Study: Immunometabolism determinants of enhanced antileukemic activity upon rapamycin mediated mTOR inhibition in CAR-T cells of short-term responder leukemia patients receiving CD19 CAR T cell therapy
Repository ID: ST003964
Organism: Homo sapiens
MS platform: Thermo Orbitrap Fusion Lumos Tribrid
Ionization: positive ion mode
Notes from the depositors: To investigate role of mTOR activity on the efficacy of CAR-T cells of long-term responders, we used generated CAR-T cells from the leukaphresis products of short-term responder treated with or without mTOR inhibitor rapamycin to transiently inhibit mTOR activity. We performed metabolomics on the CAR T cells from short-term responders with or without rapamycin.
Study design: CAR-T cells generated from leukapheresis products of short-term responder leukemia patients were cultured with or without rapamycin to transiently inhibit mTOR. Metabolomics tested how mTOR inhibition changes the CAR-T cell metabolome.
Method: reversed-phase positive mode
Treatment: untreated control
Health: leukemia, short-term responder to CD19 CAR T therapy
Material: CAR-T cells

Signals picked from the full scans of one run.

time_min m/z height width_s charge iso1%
1.07 1058.7739 5.5e6 4 1 17
1.07 752.8313 5.5e6 5 1 34
1.07 1152.7671 4.9e6 5 - -
1.07 1043.3015 4.9e6 5 2 85
1.07 779.3396 4.7e6 5 2 67
1.07 820.8187 4.7e6 4 1 40
1.07 532.8950 4.6e6 6 - -
1.07 847.3270 4.5e6 5 2 72
1.07 711.3524 4.3e6 5 2 77
1.07 813.3337 4.3e6 5 2 77
1.07 1186.7600 4.1e6 5 1 35
1.07 643.3651 3.9e6 5 2 71
1.07 1093.4490 3.8e6 4 - -
1.07 1077.2948 3.8e6 5 2 67
1.07 1111.2883 3.7e6 5 - -
1.07 980.1374 3.6e6 4 - -
1.07 1024.7803 3.5e6 4 1 72
1.07 949.3078 3.5e6 5 2 67
1.07 1116.1109 3.5e6 5 - -
1.07 1179.2754 3.4e6 4 - -
1.07 1025.4621 3.3e6 5 - -
1.07 1220.7547 3.2e6 4 - -
1.07 957.4748 3.2e6 5 - -
1.07 1070.7868 3.1e6 4 - -
1.07 1048.1243 3.1e6 4 - -
1.07 616.8566 3.0e6 4 - -
1.07 1348.7393 3.0e6 5 - -
1.07 1017.2956 3.0e6 4 2 72
1.07 952.1503 2.9e6 5 - -
1.07 983.3015 2.9e6 4 - -
1.07 1254.7486 2.7e6 5 - -
1.07 929.4880 2.6e6 5 - -
1.07 1206.7599 2.6e6 4 - -
1.07 1322.7354 2.4e6 4 1 32
1.07 1051.2884 2.4e6 4 2 80
1.07 1121.4362 2.4e6 4 - -
1.07 1194.7484 2.4e6 4 - -
1.07 1184.0984 2.4e6 4 - -
1.07 1093.7794 2.3e6 4 - -
1.07 1213.2692 2.2e6 5 - -
1.08 226.9517 3.2e8 8 1 3
1.08 430.9138 1.4e8 7 1 7
1.08 362.9264 1.0e8 7 1 6
1.08 566.8887 9.6e7 6 1 9
1.08 498.9013 8.9e7 7 1 8
1.08 158.9641 5.3e7 8 1 2
1.08 294.9392 3.6e7 8 1 4
1.08 446.8878 2.4e7 6 1 7
1.08 718.8375 2.0e7 5 1 14
1.08 378.9003 1.9e7 6 1 7
1.08 786.8248 1.8e7 5 1 16
1.08 710.8505 1.7e7 5 1 19
1.08 582.8628 1.7e7 5 - -
1.08 650.8502 1.6e7 5 1 18
1.08 854.8119 1.6e7 5 1 20
1.08 514.8751 1.5e7 5 1 7
1.08 812.8318 1.5e7 5 1 22
1.08 608.8700 1.4e7 5 1 12
1.08 982.7997 1.2e7 4 - -
1.08 922.7991 1.1e7 4 1 18
1.08 574.8758 7.6e6 5 1 20
1.08 975.3145 6.6e6 5 2 87
1.08 684.8438 6.0e6 4 1 20
1.08 677.3585 4.8e6 5 2 68
1.08 888.8058 4.7e6 4 - -
1.08 745.3462 4.7e6 4 2 63
1.08 956.7927 4.1e6 3 1 50
1.08 219.0830 3.7e6 8 - -
1.08 881.3206 3.7e6 5 2 73
1.08 915.3138 3.7e6 4 - -
1.08 1126.7606 3.7e6 4 - -
1.08 1153.2686 2.6e6 3 - -
1.08 1085.2817 2.6e6 4 2 69
1.09 478.8815 1.2e7 2 - -
1.09 546.8691 1.1e7 2 - -
1.09 512.8753 1.0e7 3 - -
1.09 580.8630 8.4e6 2 - -
1.09 682.8437 7.0e6 2 - -
1.09 614.8564 7.0e6 2 - -
1.09 554.8558 6.2e6 2 - -
1.09 716.8376 5.9e6 2 - -
1.09 656.8382 4.5e6 4 - -
1.09 197.1009 3.2e6 8 - -
1.10 242.9256 4.4e7 6 1 4
1.10 594.8366 1.2e7 3 - -
1.10 730.8111 1.2e7 2 - -
1.10 436.8797 1.2e7 3 - -
1.10 662.8237 1.1e7 3 - -
1.10 504.8673 1.1e7 3 - -
1.10 310.9131 9.1e6 6 - -
1.10 798.7982 8.8e6 2 - -
1.10 526.8489 8.6e6 3 - -
1.10 368.8922 8.1e6 3 - -
1.10 866.7851 5.5e6 2 - -
1.10 458.8617 5.4e6 3 - -
1.10 572.8549 5.0e6 3 - -
1.10 520.8625 5.0e6 2 - -
1.10 629.8617 4.9e6 2 - -
1.10 964.7829 4.7e6 2 - -
1.10 588.8499 4.6e6 2 - -
1.10 390.8744 4.6e6 3 - -
1.10 697.8495 4.4e6 2 - -
1.10 663.8558 4.3e6 2 - -
1.10 595.8683 4.3e6 2 - -
1.10 765.8370 4.1e6 2 - -
1.10 444.8880 4.0e6 2 - -
1.10 705.8365 3.7e6 2 - -
1.10 934.7709 3.6e6 2 - -
1.10 486.8686 3.3e6 2 - -
1.10 935.8049 2.7e6 2 - -
1.10 1032.7702 2.5e6 2 - -
1.10 807.8182 2.5e6 3 - -
1.10 610.8100 2.4e6 2 - -
1.10 462.8618 2.4e6 5 - -
1.11 556.8598 2.2e7 2 - -
1.11 692.8345 2.1e7 2 - -
1.11 624.8471 2.1e7 2 - -
1.11 760.8218 1.7e7 2 1 18
1.11 828.8092 1.4e7 2 - -
1.11 322.8869 1.3e7 4 - -
1.11 300.9052 1.2e7 4 - -
1.11 232.9176 1.1e7 4 - -
1.11 487.0322 9.3e6 2 - -
1.11 555.0196 8.5e6 2 - -
1.11 896.7958 8.5e6 3 - -
1.11 623.0070 7.2e6 2 - -
1.11 558.8571 6.8e6 2 - -
1.11 254.8994 6.7e6 4 - -
1.11 393.0833 6.6e6 10 - -
1.11 694.8324 6.4e6 2 - -
1.11 626.8447 6.2e6 2 - -
1.11 690.9943 6.1e6 2 - -
1.11 758.9816 4.6e6 2 - -
1.11 174.9381 4.6e6 6 - -
1.11 507.8606 4.2e6 2 - -
1.11 830.8069 4.0e6 2 - -
1.11 473.8672 3.9e6 2 - -
1.11 575.8482 3.6e6 2 - -
1.11 826.9691 3.2e6 2 - -
1.11 258.8994 3.1e6 5 - -
1.11 646.8083 2.9e6 2 - -
1.11 802.8012 2.7e6 2 - -
1.11 598.8385 2.7e6 2 - -
1.11 734.8132 2.6e6 4 - -
1.11 666.8262 2.5e6 3 - -
1.11 452.8538 2.5e6 2 - -
1.11 658.8408 2.5e6 4 - -
1.11 510.8334 2.5e6 2 - -
1.11 186.9120 2.4e6 3 - -
1.11 384.8662 2.3e6 2 - -
1.11 520.8411 2.2e6 2 - -
1.12 261.0880 1.5e8 3 1 9
1.12 283.0699 9.5e7 3 1 7
1.12 420.8852 2.9e7 3 - -
1.12 351.0573 2.4e7 3 1 11
1.12 488.8725 2.1e7 2 - -
1.12 352.8975 2.0e7 3 - -
1.12 218.9199 1.8e7 3 - -
1.12 277.0619 1.6e7 4 - -
1.12 419.0450 1.5e7 3 - -
1.12 422.8823 9.1e6 2 - -
1.12 546.8309 8.9e6 2 - -
1.12 436.8590 8.6e6 2 - -
1.12 490.8697 8.3e6 2 - -
1.12 354.8945 7.0e6 3 - -
1.12 426.8509 6.6e6 2 - -
1.12 504.8462 6.4e6 2 - -
1.12 368.8714 6.3e6 2 - -
1.12 284.9102 6.2e6 2 - -
1.12 480.8407 5.9e6 2 - -
1.12 494.8384 4.8e6 2 - -
1.12 316.8790 3.2e6 3 - -
1.12 426.8302 3.0e6 2 - -
1.12 248.8914 2.9e6 3 - -
1.12 516.8202 2.4e6 2 - -
1.13 216.9228 6.1e7 3 - -
1.13 299.0440 1.9e7 3 1 6
1.13 232.8968 1.6e7 2 - -
1.13 410.8562 1.1e7 2 - -
1.13 478.8434 9.7e6 2 - -
1.13 234.8941 6.3e6 2 - -
1.13 312.8581 5.8e6 2 - -
1.14 164.9300 4.3e7 5 - -
1.14 203.0526 1.5e7 8 - -
1.14 206.8939 1.2e7 2 - -
1.14 175.1190 1.1e7 9 - -
1.14 341.0284 8.9e6 2 - -
1.14 208.8909 7.6e6 2 - -
1.14 180.9041 7.2e6 4 - -
1.14 206.0552 6.9e6 2 - -
1.14 398.9870 5.4e6 2 - -
1.14 169.9858 4.3e6 4 - -
1.14 244.8707 4.2e6 3 - -
1.14 400.9840 3.7e6 2 - -
1.14 343.0252 3.2e6 2 - -
1.14 148.0039 2.8e6 4 - -
1.14 238.8628 2.8e6 2 - -
1.15 142.9481 2.2e7 7 - -
1.15 222.8888 1.2e7 3 - -
1.15 256.8208 1.2e7 2 - -
1.15 280.8472 8.5e6 2 - -
1.15 403.0286 6.3e6 4 - -
1.15 282.8442 5.1e6 2 - -
1.15 196.8651 3.9e6 2 - -
1.15 198.8621 3.8e6 2 - -
1.15 460.9871 3.5e6 2 - -
1.15 224.8858 3.4e6 2 - -
1.15 258.8654 3.3e6 2 - -
1.15 284.8888 3.0e6 3 - -
1.16 239.1061 7.5e7 4 1 9
1.16 184.0734 3.5e7 3 1 5
1.16 147.0765 3.3e6 4 - -
1.16 320.8655 3.2e6 2 - -
1.17 104.1070 1.1e7 4 1 5
1.17 262.9068 9.5e6 10 - -
1.17 477.2044 9.1e6 2 - -
1.17 499.1864 3.9e6 2 - -
1.17 130.0498 3.8e6 3 1 7
1.17 192.0243 3.2e6 5 - -
1.17 280.0920 3.0e6 6 1 10
1.17 126.0219 2.9e6 3 - -
1.18 258.1101 4.7e7 4 1 8
1.18 118.0862 5.3e6 2 - -
1.18 170.0423 4.0e6 5 - -
1.19 162.1125 1.6e7 4 1 8
1.19 148.0604 1.3e7 5 1 6
1.19 114.0661 3.0e6 2 - -
1.21 382.8655 4.8e6 10 - -
1.22 118.0862 1.6e7 4 1 6
1.22 104.1070 3.0e6 3 - -
1.25 132.0767 1.9e7 4 1 4
1.26 146.1176 3.5e6 4 1 9
1.30 116.0706 2.5e7 4 1 6
1.32 242.1153 2.8e6 7 1 8
1.34 324.0592 3.5e6 6 1 9
1.57 126.1365 4.2e8 4 1 6
1.57 148.1184 5.8e6 4 1 5
1.58 125.1306 7.9e6 4 - -
1.59 118.0862 5.4e6 5 1 5
1.60 127.1395 1.6e7 2 - -
1.61 450.1723 2.9e6 3 1 18
1.62 347.0255 6.9e6 5 1 14
1.63 325.0432 1.3e7 5 1 9
1.63 373.0984 5.4e6 36 - -
1.64 348.0704 2.7e8 5 1 11
1.64 370.0522 1.2e7 5 1 12
1.64 136.0617 6.0e6 5 1 5
1.65 695.1331 4.6e6 4 1 28
1.65 158.9613 4.5e6 18 - -
1.67 192.1595 6.2e6 5 1 10
1.69 288.1895 6.7e7 5 1 12
1.69 270.1788 4.0e7 5 1 12
1.69 664.1163 6.4e6 5 1 25
1.70 308.0912 1.4e8 4 1 11
1.70 123.0553 1.9e7 4 1 7
1.70 150.0583 1.2e7 4 1 6
1.70 204.1230 1.1e7 4 1 9
1.70 332.5619 7.1e6 5 2 29
1.70 330.0731 6.9e6 5 1 12
1.70 170.0811 3.9e6 4 1 9
1.70 133.0318 3.4e6 3 1 6
1.70 233.9823 3.3e6 4 - -
1.70 102.1277 2.3e6 4 1 6
1.71 364.0652 1.6e7 6 1 11
1.71 137.0458 1.3e7 4 1 6
1.72 349.0542 2.2e6 7 1 14
1.73 141.9586 5.6e6 34 1 4
1.75 340.0024 2.4e6 4 1 12
1.77 268.2455 2.6e6 209 - -
1.78 214.0860 1.8e7 6 1 7
1.78 415.0935 4.2e6 5 1 15
1.78 295.9765 3.4e6 9 1 5
1.78 197.0594 2.8e6 6 1 10
1.78 132.0370 2.7e6 6 1 7
1.79 219.0414 5.7e7 6 1 7
1.79 446.0228 6.3e6 6 - -
1.79 447.0296 4.2e6 5 1 15
1.79 179.0489 2.9e6 6 1 6
1.79 292.0054 2.9e6 7 1 9
1.79 141.0151 2.6e6 5 1 6
1.79 131.0308 2.3e6 5 - -
1.80 131.0307 2.5e6 2 - -
1.81 215.0163 4.3e6 7 1 8
1.81 202.1801 3.0e6 5 1 11
1.82 139.9822 3.3e6 7 - -
1.83 113.9637 2.6e6 17 - -
1.92 139.9822 3.9e6 11 - -
1.94 158.9613 4.9e6 9 - -
1.99 152.0318 2.6e6 2 1 5
2.00 130.0499 3.4e7 5 1 6
2.03 182.0813 1.5e7 5 1 13
2.03 136.0757 3.8e6 5 1 14
2.03 165.0546 3.7e6 5 1 13
2.08 308.0821 2.5e6 7 2 29
2.08 307.0835 3.3e7 7 2 25
2.09 613.1590 4.5e6 7 1 25
2.13 113.9637 2.4e6 11 - -
2.22 420.0739 4.8e6 5 1 15
2.22 283.0577 3.8e6 5 1 10
2.22 307.0381 3.6e6 5 1 11
2.22 316.0328 2.8e6 6 1 10
2.23 299.0302 3.0e6 5 1 9
2.35 113.9637 2.3e6 40 - -
2.40 158.9613 6.6e6 27 - -
2.41 132.1019 3.1e7 5 1 7
2.41 141.9586 4.7e6 34 - -
2.46 158.9613 6.8e6 6 - -
2.46 139.9822 4.7e6 30 - -
2.61 158.9613 7.3e6 8 - -
2.63 132.1019 3.0e7 6 1 0
2.72 139.9822 5.1e6 38 - -
2.72 141.9586 5.0e6 13 - -
2.92 218.1388 3.8e6 6 1 10
2.94 186.9563 2.6e6 177 - -
3.12 158.9613 6.7e6 4 - -
3.12 137.0458 2.8e6 7 1 6
3.17 158.9614 6.9e6 31 - -
3.19 139.9822 4.9e6 12 - -
3.20 141.9586 5.0e6 33 - -
3.38 141.9586 5.1e6 12 - -
3.73 158.9613 6.4e6 5 - -
3.74 141.9586 4.9e6 53 1 3
3.81 158.9614 6.4e6 6 - -
3.81 139.9822 4.9e6 18 - -
3.94 158.9614 6.2e6 16 - -
4.06 139.9822 4.8e6 30 - -
4.36 158.9613 5.4e6 5 - -
4.43 158.9613 5.2e6 11 - -
4.44 141.9586 4.2e6 22 1 4
4.44 139.9822 4.0e6 10 - -
4.75 158.9613 4.9e6 4 - -
4.75 116.9662 2.4e6 18 - -
4.94 135.9454 2.4e6 31 - -
4.95 158.9613 5.0e6 4 - -
4.95 116.9662 2.6e6 18 - -
4.99 141.9586 4.0e6 25 - -
5.06 158.9613 5.0e6 10 - -
5.07 139.9822 4.0e6 15 - -
5.08 116.9662 2.5e6 4 - -
5.13 135.9453 2.3e6 5 - -
5.20 120.0809 5.2e6 4 - -
5.23 168.0925 6.0e7 5 - -
5.24 141.9586 3.3e6 5 1 4
5.25 189.0716 9.5e6 9 1 10
5.26 121.0841 2.8e8 9 1 8
5.26 150.0631 5.7e6 9 - -
5.27 167.0897 7.0e8 9 1 8
5.27 166.0868 1.7e7 8 - -
5.27 132.0525 8.0e6 8 1 10
5.27 120.0809 7.0e6 7 - -
5.27 168.0862 2.5e6 4 - -
5.29 104.0575 7.7e6 8 1 9
5.32 104.0576 5.5e6 4 - -
5.38 158.9614 4.4e6 4 - -
5.38 139.9822 3.8e6 6 - -
5.42 158.9614 4.7e6 10 - -
5.46 139.9822 3.9e6 14 - -
5.46 116.9662 2.9e6 13 - -
5.59 158.9613 4.6e6 16 - -
5.66 141.9586 3.8e6 27 - -
5.69 139.9822 3.8e6 8 - -
5.79 139.9822 3.7e6 11 - -
5.85 141.9586 3.6e6 14 - -
6.01 158.9613 4.2e6 13 - -
6.05 141.9586 3.7e6 23 - -
6.17 139.9822 3.8e6 23 - -
6.38 141.9586 3.6e6 4 - -
6.40 158.9613 4.4e6 6 - -
6.46 158.9613 3.9e6 4 - -
6.52 158.9613 4.1e6 2 - -
6.54 163.9403 2.4e6 57 1 3
6.67 158.9613 4.2e6 30 - -
6.67 139.9822 3.8e6 35 - -
6.79 135.9454 2.8e6 115 - -
6.80 373.0983 7.6e6 300 1 23
6.93 163.9403 2.3e6 19 - -
6.98 116.9662 3.2e6 133 - -
7.08 158.9613 4.0e6 13 - -
7.28 163.9403 2.3e6 24 - -
7.32 135.9454 2.8e6 22 - -
7.36 158.9613 3.9e6 11 - -
7.39 311.1320 4.7e6 31 - -
7.40 329.1424 8.6e6 33 1 16
7.41 371.1011 4.0e7 302 1 34
7.41 355.0699 8.6e6 289 1 28
7.41 223.0638 6.0e6 215 - -
7.41 297.0826 3.0e6 272 - -
7.60 158.9613 4.6e6 12 - -
7.61 139.9822 4.2e6 37 - -
7.74 158.9613 4.9e6 9 - -
7.75 141.9586 3.9e6 80 - -
7.83 158.9613 5.6e6 6 - -
7.83 141.9586 4.3e6 6 - -
7.94 141.9586 4.2e6 11 1 3
8.00 158.9613 6.1e6 8 - -
8.05 139.9822 6.2e6 26 - -
8.05 158.9613 6.1e6 3 - -
8.12 139.9822 6.4e6 5 - -
8.13 158.9613 6.3e6 5 - -
8.17 139.9822 6.5e6 36 - -
